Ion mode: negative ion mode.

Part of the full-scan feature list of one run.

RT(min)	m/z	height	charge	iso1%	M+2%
0.31	248.935	3.4e1	-	-	-
0.31	146.898	3.1e1	-	-	-
0.32	156.894	4.3e1	-	-	-
0.56	161.891	3.7e1	-	-	-
0.61	248.938	3.8e1	-	-	-
0.71	288.932	5.5e2	1	25	-
0.71	272.955	4.8e2	-	-	-
0.71	158.976	2.8e2	-	-	-
0.71	174.953	2.6e2	-	-	-
0.71	274.955	1.6e2	-	-	-
0.71	114.988	9.3e1	-	-	-
0.71	146.958	7.3e1	-	-	-
0.71	130.980	6.6e1	-	-	-
0.71	160.976	5.6e1	-	-	-
0.83	333.054	7.5e2	-	-	-
0.83	259.018	4.1e2	-	-	-
0.87	165.037	1.3e2	-	-	-
0.88	565.040	1.3e3	1	19	-
0.88	567.054	9.7e1	-	-	-
0.90	362.712	2.0e2	-	-	-
0.90	535.034	9.4e1	-	-	-
0.90	549.047	8.8e1	-	-	-
0.90	261.070	8.4e1	-	-	-
0.90	323.025	5.0e1	-	-	-
0.90	179.056	4.5e1	-	-	-
0.90	197.907	4.3e1	-	-	-
0.92	195.049	5.0e2	-	-	-
0.92	606.071	3.2e2	-	-	-
0.94	536.158	2.3e3	1	24	-
0.94	341.102	1.2e3	-	-	-
0.94	210.040	6.8e2	-	-	-
0.94	552.157	6.1e2	-	-	-
0.94	342.110	2.6e2	-	-	-
0.94	439.077	1.9e2	-	-	-
0.94	192.031	3.7e1	-	-	-
0.95	486.999	7.3e1	-	-	-
0.97	133.013	1.2e2	-	-	-
0.97	115.003	6.4e1	-	-	-
0.97	210.904	2.8e1	-	-	-
0.99	100.967	7.4e1	-	-	-
1.00	216.902	3.7e1	-	-	-
1.04	156.896	4.1e1	-	-	-
1.11	714.201	2.8e1	-	-	-
1.12	503.157	1.1e2	-	-	-
1.19	156.893	4.7e1	-	-	-
1.21	194.050	3.5e1	-	-	-
1.22	160.891	6.7e1	-	-	-
1.26	210.040	4.9e2	-	-	-
1.26	106.980	2.4e2	-	-	-
1.28	781.224	3.8e1	-	-	-
1.28	246.865	2.6e1	-	-	-
1.38	167.020	3.5e1	-	-	-
1.41	358.986	4.1e1	-	-	-
1.41	146.896	2.6e1	-	-	-
1.43	433.956	4.6e1	-	-	-
1.43	232.949	3.9e1	-	-	-
1.43	179.047	2.9e1	-	-	-
1.45	306.073	3.1e2	1	17	-
1.45	540.049	2.7e2	-	-	-
1.45	272.085	1.5e2	-	-	-
1.45	669.073	1.2e2	-	-	-
1.45	361.993	1.1e2	-	-	-
1.45	363.991	6.1e1	-	-	-
1.45	254.076	5.8e1	-	-	-
1.45	431.945	5.8e1	-	-	-
1.45	359.992	5.8e1	-	-	-
1.45	666.067	5.5e1	-	-	-
1.45	143.044	4.4e1	-	-	-
1.45	430.953	3.9e1	-	-	-
1.46	111.008	1.2e2	-	-	-
1.46	191.017	9.8e1	-	-	-
1.46	246.934	5.3e1	-	-	-
1.46	404.942	4.2e1	-	-	-
1.46	312.900	2.6e1	-	-	-
1.48	436.037	1.3e2	-	-	-
1.48	162.891	8.5e1	-	-	-
1.48	158.891	4.2e1	-	-	-
1.48	250.941	4.1e1	-	-	-
1.50	159.893	5.0e1	-	-	-
1.51	164.893	5.0e1	-	-	-
1.55	269.925	3.3e1	-	-	-
1.56	312.995	2.2e2	1	17	-
1.56	497.956	8.9e1	-	-	-
1.56	314.987	8.8e1	-	-	-
1.56	271.921	7.0e1	-	-	-
1.56	499.950	5.6e1	-	-	-
1.56	270.925	4.2e1	-	-	-
1.58	128.032	3.8e2	1	11	-
1.58	310.995	9.6e1	-	-	-
1.58	273.924	7.9e1	-	-	-
1.58	309.987	4.8e1	-	-	-
1.58	122.969	4.5e1	-	-	-
1.58	458.885	4.2e1	-	-	-
1.58	495.953	4.2e1	-	-	-
1.58	452.881	2.8e1	-	-	-
1.67	161.891	4.4e1	-	-	-
1.70	158.889	3.0e1	-	-	-
1.73	160.889	6.1e1	-	-	-
1.73	156.895	3.6e1	-	-	-
1.80	120.996	5.1e1	-	-	-
1.85	611.141	5.4e1	-	-	-
1.85	246.934	2.7e1	-	-	-
1.96	1059.321	5.0e1	-	-	-
1.96	248.936	3.1e1	-	-	-
1.97	450.054	1.7e2	-	-	-
2.01	1191.363	4.4e1	1	56	-
2.09	1323.408	7.2e1	-	-	-
2.21	500.137	2.3e2	-	-	-
2.26	159.893	5.5e1	-	-	-
2.28	536.107	2.0e2	-	-	-
2.31	250.943	3.2e1	-	-	-
2.31	158.889	2.8e1	-	-	-
2.31	246.936	2.7e1	-	-	-
2.41	448.967	5.3e1	-	-	-
2.47	158.893	3.6e1	-	-	-
2.47	164.894	3.5e1	-	-	-
2.55	479.037	6.5e2	1	22	-
2.55	463.044	5.2e2	1	23	-
2.55	477.024	4.8e2	1	34	-
2.55	493.017	6.0e1	-	-	-
2.60	146.899	2.9e1	-	-	-
2.64	547.125	2.9e2	-	-	-
2.69	250.939	2.6e1	-	-	-
2.70	138.053	1.5e2	-	-	-
2.70	351.904	3.3e1	-	-	-
2.86	164.892	4.7e1	-	-	-
2.87	160.892	4.6e1	-	-	-
2.89	713.221	4.1e2	-	-	-
2.96	248.938	2.7e1	-	-	-
3.04	160.890	4.7e1	-	-	-
3.04	156.893	3.4e1	-	-	-
3.06	373.072	6.0e1	-	-	-
3.10	508.093	9.5e2	1	24	-
3.11	345.079	2.4e2	-	-	-
3.11	478.024	8.4e1	2	34	-
3.11	477.010	3.8e1	-	-	-
3.11	146.896	3.2e1	-	-	-
3.11	250.942	3.0e1	-	-	-
3.16	285.059	3.1e2	-	-	-
3.16	713.215	4.4e1	-	-	-
3.18	164.892	4.1e1	-	-	-
3.21	193.047	4.2e2	-	-	-
3.21	355.100	3.4e2	-	-	-
3.23	736.158	1.1e3	-	-	-
3.23	387.124	1.0e3	-	-	-
3.23	485.011	6.6e2	-	-	-
3.23	481.011	5.0e2	-	-	-
3.23	489.015	3.9e2	-	-	-
3.23	482.037	2.5e2	-	-	-
3.23	573.059	8.0e1	-	-	-
3.23	500.002	3.2e1	-	-	-
3.23	784.145	2.7e1	-	-	-
3.25	471.145	3.0e2	1	27	-
3.25	423.092	7.1e1	-	-	-
3.25	513.008	5.3e1	-	-	-
3.25	773.145	3.6e1	-	-	-
3.25	614.889	3.3e1	-	-	-
3.25	469.011	3.1e1	-	-	-
3.25	610.884	2.7e1	-	-	-
3.27	122.969	6.7e1	-	-	-
3.30	625.135	6.0e2	-	-	-
3.30	195.064	1.7e2	-	-	-
3.33	156.895	2.8e1	-	-	-
3.33	137.018	2.7e1	-	-	-
3.35	494.101	2.4e3	1	23	-
3.37	159.892	4.7e1	-	-	-
3.38	448.055	1.4e3	-	-	-
3.38	449.049	9.8e2	-	-	-
3.38	537.193	2.3e2	-	-	-
3.40	620.975	7.5e1	-	-	-
3.44	551.170	3.5e1	-	-	-
3.45	160.891	4.8e1	-	-	-
3.45	158.891	3.7e1	-	-	-
3.49	375.142	3.9e1	-	-	-
3.50	771.193	5.0e2	-	-	-
3.52	753.177	1.3e2	-	-	-
3.52	727.237	1.2e2	-	-	-
3.52	884.069	7.7e1	-	-	-
3.52	565.191	4.8e1	-	-	-
3.52	952.004	2.8e1	-	-	-
3.54	755.195	1.3e4	1	24	-
3.54	811.115	3.4e2	1	41	51
3.54	883.079	2.3e2	-	-	-
3.54	857.122	2.2e2	-	-	-
3.54	880.075	1.6e2	-	-	-
3.54	882.078	1.4e2	-	-	-
3.54	855.124	1.1e2	-	-	-
3.54	895.071	3.5e1	-	-	-
3.55	593.145	4.2e1	-	-	-
3.57	609.140	1.2e3	1	30	-
3.57	164.895	2.9e1	-	-	-
3.57	146.896	2.7e1	-	-	-
3.59	156.892	3.9e1	-	-	-
3.62	886.261	4.1e2	-	-	-
3.62	1154.289	6.3e1	-	-	-
3.64	683.249	1.1e3	-	-	-
3.64	719.222	1.3e2	-	-	-
3.64	809.125	8.8e1	-	-	-
3.64	785.203	6.8e1	-	-	-
3.66	695.217	6.3e1	-	-	-
